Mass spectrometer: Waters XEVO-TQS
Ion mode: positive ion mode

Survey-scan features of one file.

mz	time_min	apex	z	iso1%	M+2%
188.474	4.40	8.4e6	-	-	-
265.309	4.40	7.1e6	-	-	-
281.949	4.43	2.6e7	-	-	-
282.390	4.43	2.3e7	-	-	-
281.696	4.43	2.1e7	-	-	-
189.167	4.43	2.0e7	-	-	-
281.633	4.43	1.9e7	-	-	-
282.453	4.43	1.9e7	-	-	-
188.978	4.43	1.9e7	-	-	-
189.104	4.43	1.9e7	-	-	-
189.230	4.43	1.8e7	-	-	-
173.913	4.43	1.7e7	-	-	-
188.663	4.43	1.6e7	-	-	-
174.291	4.43	1.6e7	-	-	-
189.356	4.43	1.3e7	-	-	-
188.537	4.43	1.3e7	-	-	-
174.417	4.43	1.1e7	-	-	-
279.616	4.43	1.1e7	-	-	-
282.012	4.46	2.7e7	-	-	-
281.886	4.46	2.5e7	-	-	-
281.570	4.46	1.4e7	-	-	-
280.373	4.46	1.2e7	-	-	-
97.261	4.46	8.5e6	-	-	-
265.057	4.46	7.5e6	-	-	-
459.365	4.46	7.1e6	-	-	-
188.915	4.50	1.8e7	-	-	-
264.868	4.50	8.2e6	-	-	-
264.931	4.50	7.8e6	-	-	-
188.789	4.53	1.9e7	-	-	-
300.101	4.53	1.8e7	-	-	-
300.227	4.53	1.7e7	-	-	-
299.975	4.53	1.7e7	-	-	-
300.164	4.53	1.7e7	-	-	-
299.849	4.53	1.6e7	-	-	-
188.600	4.53	1.4e7	-	-	-
377.119	4.53	1.1e7	-	-	-
376.993	4.53	9.8e6	-	-	-
376.930	4.53	9.6e6	-	-	-
377.245	4.53	8.8e6	-	-	-
376.678	4.53	8.4e6	-	-	-
